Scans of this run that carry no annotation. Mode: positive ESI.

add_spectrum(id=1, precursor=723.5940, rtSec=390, masses=np.array([149.0241,167.0366,209.0783,279.1544,301.1398,391.2820,413.2641,419.3527,436.3412,449.3311,449.3671,478.3483,478.3864,516.5133,540.5307,664.5206,723.5931]), heights=np.array([96,20,30,27,42,478,738,18,266,219,72,16,364,15,163,235,1000]))

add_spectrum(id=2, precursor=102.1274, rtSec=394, masses=np.array([60.0467,60.0825,102.1291]), heights=np.array([1000,545,678]))

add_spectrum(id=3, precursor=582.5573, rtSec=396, masses=np.array([59.0617,133.0163,149.0230,153.0670,154.0783,167.0356,171.0401,173.0551,177.0038,177.0418,181.0586,191.0704,195.0164,195.0524,205.0858,209.0824,219.0560,219.0911,236.2352,237.0676,237.0982,279.0933,279.1305,279.1540,283.2674]), heights=np.array([379,60,1000,46,20,64,29,59,169,263,20,148,344,167,53,90,573,230,23,161,77,884,50,25,25]))

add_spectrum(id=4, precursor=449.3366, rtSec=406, masses=np.array([59.0626,383.3309,449.3361]), heights=np.array([1000,711,322]))

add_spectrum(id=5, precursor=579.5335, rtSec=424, masses=np.array([252.2679,264.2680,282.2778,504.5093,516.5107,534.5215,552.5325,562.4514,579.5322]), heights=np.array([66,627,87,35,94,1000,121,27,264]))

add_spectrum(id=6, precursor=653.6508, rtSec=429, masses=np.array([102.1281,252.2678,264.2678,282.2788,504.5117,516.5126,534.5230,552.5325,558.5434,590.4877,597.5889,653.6521]), heights=np.array([40,44,498,78,24,90,1000,299,112,41,24,51]))

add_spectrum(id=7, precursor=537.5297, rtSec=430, masses=np.array([143.0196,264.2671,266.2694,266.2791,282.2769,516.5120,516.5339,519.5261,537.5367]), heights=np.array([116,1000,118,118,41,562,220,55,168]))

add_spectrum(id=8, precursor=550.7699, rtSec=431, masses=np.array([264.2678,265.2706,266.2608,266.2779,267.2820,282.2655,329.2117,516.5123,537.5271]), heights=np.array([1000,102,40,138,107,69,59,338,361]))

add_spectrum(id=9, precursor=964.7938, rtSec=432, masses=np.array([264.2675,413.2655,534.5235,574.5157,650.5004,651.5031,964.7915]), heights=np.array([26,120,62,1000,57,55,229]))

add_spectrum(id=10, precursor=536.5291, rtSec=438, masses=np.array([143.0167,145.0104,161.0262,253.2681,264.2714,265.2703,266.2740,283.2838,284.2840,299.0791,329.2155,515.4099,515.4312,518.5102,536.5270]), heights=np.array([322,27,34,71,212,402,149,101,38,46,36,40,30,46,1000]))

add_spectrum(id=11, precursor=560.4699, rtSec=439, masses=np.array([143.0173,252.2649,253.2737,264.2693,265.2719,266.2741,266.2871,282.2887,283.2784,284.2852,299.0559,329.2135,333.2127,505.5206,515.4106,519.4079,536.5323,560.4708]), heights=np.array([39,46,32,146,272,76,13,29,83,17,26,61,18,22,68,47,568,1000]))

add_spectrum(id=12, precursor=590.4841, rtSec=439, masses=np.array([200.2396,253.2684,264.2682,265.2701,266.2754,283.2825,284.2815,329.2148,515.4108,518.5123,519.4277,536.5291,560.4682,560.5349,560.5616,590.4890]), heights=np.array([37,24,61,126,138,23,27,31,59,25,30,428,1000,101,21,436]))

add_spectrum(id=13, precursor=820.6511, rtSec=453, masses=np.array([184.0732,762.5995,763.6023,820.6517]), heights=np.array([143,1000,121,162]))

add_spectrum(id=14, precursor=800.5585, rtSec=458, masses=np.array([184.0742,741.4824,762.6003,800.5544]), heights=np.array([494,40,1000,274]))

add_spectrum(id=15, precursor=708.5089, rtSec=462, masses=np.array([383.1390,439.2029,495.2652,551.3277,607.3906,663.4530,708.5104]), heights=np.array([22,82,330,332,439,1000,698]))

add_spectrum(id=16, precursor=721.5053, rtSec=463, masses=np.array([59.0628,439.2010,495.2645,551.3275,579.5339,580.5375,607.3894,663.4531,708.5103,721.5067]), heights=np.array([59,13,68,77,11,141,113,253,257,1000]))

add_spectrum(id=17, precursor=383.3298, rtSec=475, masses=np.array([59.0689,119.0958,121.0335,131.0868,135.1167,149.0224,149.1339,152.1740,157.0991,163.1138,167.0340,175.1106,191.0701,209.0805,325.2809,365.3138,365.3313,383.3294]), heights=np.array([14,16,28,22,32,390,9,9,22,14,20,10,20,104,13,14,21,1000]))

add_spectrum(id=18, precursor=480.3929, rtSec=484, masses=np.array([88.1125,89.1157,90.1207,223.0609,299.0616,480.3934]), heights=np.array([455,171,30,31,13,1000]))

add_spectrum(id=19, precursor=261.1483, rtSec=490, masses=np.array([56.9661,99.9807,116.9850,177.0648,196.0573,196.0732]), heights=np.array([270,357,193,713,500,1000]))

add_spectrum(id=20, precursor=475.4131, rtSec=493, masses=np.array([107.0530,149.0585,163.1081,167.0702,205.1198,419.3510,449.2864,449.3307,449.3685]), heights=np.array([203,1000,61,261,128,450,189,679,466]))

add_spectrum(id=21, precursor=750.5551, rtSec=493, masses=np.array([88.1126,149.0589,419.3515,449.3434,449.3711,475.4165,569.4319,750.5574]), heights=np.array([44,28,114,41,23,76,1000,243]))

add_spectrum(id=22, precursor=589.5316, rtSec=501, masses=np.array([59.0630,553.4568,589.5272]), heights=np.array([196,1000,261]))

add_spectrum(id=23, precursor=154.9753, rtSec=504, masses=np.array([54.9402,69.9628,71.9445,113.9551,131.9605,143.1179,143.1546,149.9723,154.9768]), heights=np.array([185,115,134,59,260,271,1000,701,68]))

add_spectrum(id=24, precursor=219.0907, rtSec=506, masses=np.array([56.9641,71.9544,98.9757,116.9865,134.9938,139.9993,149.0220,149.0422,177.0096,177.0428,195.0155,195.0514,200.9288]), heights=np.array([167,25,289,123,208,64,1000,219,239,48,175,234,102]))

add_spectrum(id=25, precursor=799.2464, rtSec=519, masses=np.array([59.0629,149.0229,150.0268,167.0343,209.0806,279.1574,391.2825,392.2880,799.2436]), heights=np.array([119,78,16,31,9,25,181,170,1000]))

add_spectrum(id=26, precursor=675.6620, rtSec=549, masses=np.array([360.3515,640.6273,675.6628]), heights=np.array([223,1000,105]))

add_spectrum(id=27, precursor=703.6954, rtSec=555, masses=np.array([360.3517,640.6254,664.4498,664.6447,703.6943]), heights=np.array([20,381,10,352,1000]))

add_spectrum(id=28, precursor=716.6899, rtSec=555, masses=np.array([59.0630,640.6263,664.6457,703.6933,716.6896]), heights=np.array([276,136,125,1000,445]))

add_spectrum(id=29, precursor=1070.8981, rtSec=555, masses=np.array([413.2660,640.6266,664.6468,680.6195,703.6952,716.6907,1070.8939]), heights=np.array([1000,41,35,864,277,341,693]))

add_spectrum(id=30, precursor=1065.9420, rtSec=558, masses=np.array([149.0229,167.0335,279.1584,360.3508,391.2834,638.6124,640.6258,675.6620,1065.9349]), heights=np.array([98,30,62,90,1000,81,665,204,162]))

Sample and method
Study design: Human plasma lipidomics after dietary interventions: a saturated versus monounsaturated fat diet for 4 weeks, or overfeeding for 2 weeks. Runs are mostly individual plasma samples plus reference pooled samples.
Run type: pooled QC
Data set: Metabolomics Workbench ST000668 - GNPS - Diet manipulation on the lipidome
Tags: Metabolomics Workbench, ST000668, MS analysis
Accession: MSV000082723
